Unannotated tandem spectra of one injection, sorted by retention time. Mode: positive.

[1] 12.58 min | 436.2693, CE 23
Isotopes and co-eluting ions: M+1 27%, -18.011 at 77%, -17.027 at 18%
Major (> 25 %)	110.1067, 119.8973, 160.0735, 174.8118, 215.0240, 228.8250, 228.9634, 378.1118

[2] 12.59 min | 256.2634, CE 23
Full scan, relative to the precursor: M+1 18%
Major (> 25 %)	256.2632
Minor (≤ 25 %)	256.1861

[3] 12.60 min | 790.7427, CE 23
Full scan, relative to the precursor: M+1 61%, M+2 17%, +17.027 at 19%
Major (> 25 %)	605.5497
Minor (≤ 25 %)	133.0530, 184.0736, 202.0888, 440.9724, 491.3736, 493.3890, 593.9301, 606.5548

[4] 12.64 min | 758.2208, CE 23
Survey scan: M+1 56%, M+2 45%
Major (> 25 %)	281.0514, 299.0618, 355.0701, 359.0293, 415.0370, 429.0892, 503.1072
Minor (≤ 25 %)	149.0454, 184.0732, 198.0536, 221.0844, 225.0434, 228.9695, 239.0953, 295.1038, 341.0194, 623.5507, 681.2891

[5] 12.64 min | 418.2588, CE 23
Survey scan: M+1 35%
Major (> 25 %)	51.9926, 76.8829, 91.8589, 228.9682, 265.2326, 300.0372

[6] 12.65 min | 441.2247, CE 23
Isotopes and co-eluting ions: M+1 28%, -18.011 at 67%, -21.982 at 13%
Major (> 25 %)	441.2241
Minor (≤ 25 %)	228.9701

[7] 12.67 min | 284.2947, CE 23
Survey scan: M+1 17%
Major (> 25 %)	284.2945

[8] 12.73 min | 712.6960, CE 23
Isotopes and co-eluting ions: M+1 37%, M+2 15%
Major (> 25 %)	141.1707, 202.0889, 349.8954

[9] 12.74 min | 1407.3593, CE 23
Major (> 25 %)	228.9568, 228.9726
Minor (≤ 25 %)	395.3619

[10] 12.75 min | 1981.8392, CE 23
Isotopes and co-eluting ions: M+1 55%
Major (> 25 %)	675.6049, 676.6056
Minor (≤ 25 %)	152.8171, 226.3569, 228.9639, 288.6965, 307.2589, 386.4995, 409.2955, 431.8972, 493.2585, 498.9922, 530.5530, 531.8823, 677.3385, 1092.6305, 1382.7257, 1543.0844

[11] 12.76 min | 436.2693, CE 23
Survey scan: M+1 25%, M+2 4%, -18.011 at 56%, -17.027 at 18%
Major (> 25 %)	72.9479, 85.8991, 148.9073, 160.8323, 163.8922, 205.8603, 208.8079, 214.7563, 218.7986, 221.2303, 228.9671, 246.8749

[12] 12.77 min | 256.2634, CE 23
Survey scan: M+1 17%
Major (> 25 %)	256.2632

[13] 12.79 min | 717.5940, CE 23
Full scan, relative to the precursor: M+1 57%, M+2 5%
Major (> 25 %)	104.1082, 184.0741, 202.0658, 206.8078, 286.9965, 454.2812, 596.7961

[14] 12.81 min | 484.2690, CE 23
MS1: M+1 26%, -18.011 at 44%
Major (> 25 %)	484.2745
Minor (≤ 25 %)	107.9668, 119.1206, 177.8121, 228.9571, 228.9694, 399.1772, 467.3576

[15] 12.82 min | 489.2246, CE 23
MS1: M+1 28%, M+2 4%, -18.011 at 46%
Major (> 25 %)	489.2253
Minor (≤ 25 %)	105.1100, 129.8491, 217.1318, 221.7727, 352.0173, 357.2384, 377.1884, 400.9832, 416.8660, 433.2513, 433.3791, 439.5333, 471.4094

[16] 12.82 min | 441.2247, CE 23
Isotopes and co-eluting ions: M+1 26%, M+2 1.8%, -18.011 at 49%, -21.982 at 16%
Major (> 25 %)	441.2242
Minor (≤ 25 %)	228.9686

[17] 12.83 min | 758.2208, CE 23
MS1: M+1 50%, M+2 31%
Major (> 25 %)	281.0508, 299.0616, 355.0697, 359.0284, 415.0370, 429.0881, 503.1067
Minor (≤ 25 %)	149.0450, 167.0555, 184.0734, 221.0844, 225.0434, 239.0956, 295.1035, 316.3943, 341.0172, 369.1194, 758.2231

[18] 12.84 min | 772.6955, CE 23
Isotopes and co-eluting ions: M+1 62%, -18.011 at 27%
Major (> 25 %)	105.0067, 163.0650, 184.0736, 221.0846, 225.9508, 228.9610, 245.1806, 369.1219, 369.3525, 464.4197, 695.0425

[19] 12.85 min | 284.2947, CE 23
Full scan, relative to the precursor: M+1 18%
Major (> 25 %)	284.2946

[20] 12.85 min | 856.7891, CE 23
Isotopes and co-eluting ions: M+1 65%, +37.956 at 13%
Major (> 25 %)	102.1277, 769.4734
Minor (≤ 25 %)	146.1184, 168.8114, 203.7750, 228.9631, 239.0531, 429.3106

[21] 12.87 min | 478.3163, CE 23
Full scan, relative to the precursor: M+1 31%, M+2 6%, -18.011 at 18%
Major (> 25 %)	202.0779, 457.6673
Minor (≤ 25 %)	62.9206, 149.1873, 206.8959, 242.7358, 254.1655

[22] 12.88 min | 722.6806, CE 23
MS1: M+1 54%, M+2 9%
Major (> 25 %)	202.0779, 203.0817, 228.9608, 228.9730
Minor (≤ 25 %)	100.9535, 134.9335, 269.9228, 449.4870, 607.3920, 663.4543, 682.9403

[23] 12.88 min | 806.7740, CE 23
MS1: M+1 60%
Major (> 25 %)	202.0777, 228.9721
Minor (≤ 25 %)	183.8716, 184.0738, 228.9597, 316.3476

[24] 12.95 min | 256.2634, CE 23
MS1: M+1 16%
Major (> 25 %)	256.2632

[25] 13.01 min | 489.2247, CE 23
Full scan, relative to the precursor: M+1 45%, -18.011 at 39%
Major (> 25 %)	489.2253
Minor (≤ 25 %)	116.9935, 146.8615, 228.9627, 232.1411, 252.1227, 377.1878, 433.2511

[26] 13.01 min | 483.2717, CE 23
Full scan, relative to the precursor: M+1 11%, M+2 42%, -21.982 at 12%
Major (> 25 %)	107.9669, 133.0861, 399.1776, 467.3574
Minor (≤ 25 %)	78.1108, 345.8072, 397.7505

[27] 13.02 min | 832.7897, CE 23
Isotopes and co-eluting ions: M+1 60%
Major (> 25 %)	102.1277, 299.0622, 355.0699
Minor (≤ 25 %)	106.8717, 143.1147, 221.0848, 228.9565, 228.9710, 239.0948, 281.0517, 355.0955, 356.0703, 415.0365, 429.0892, 588.9553, 736.8127

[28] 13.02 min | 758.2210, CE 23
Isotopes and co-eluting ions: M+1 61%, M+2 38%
Major (> 25 %)	184.0729, 281.0511, 299.0616, 355.0697, 359.0283, 415.0364, 429.0882, 503.1077
Minor (≤ 25 %)	149.0452, 217.8140, 221.0848, 225.0434, 230.9164, 239.0953, 281.8839, 299.0836, 341.0169, 758.2198

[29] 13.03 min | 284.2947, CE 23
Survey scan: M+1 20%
Major (> 25 %)	284.2944

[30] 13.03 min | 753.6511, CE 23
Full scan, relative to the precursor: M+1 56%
Major (> 25 %)	753.6503
Minor (≤ 25 %)	385.3076

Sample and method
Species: Homo sapiens
Instrument: Thermo Orbitrap Exploris 240
Material: cultured fibroblast cells
Treatment: mock infection
Time: 48 hours post infection
Strain: HFF-hTERT fibroblasts
Sample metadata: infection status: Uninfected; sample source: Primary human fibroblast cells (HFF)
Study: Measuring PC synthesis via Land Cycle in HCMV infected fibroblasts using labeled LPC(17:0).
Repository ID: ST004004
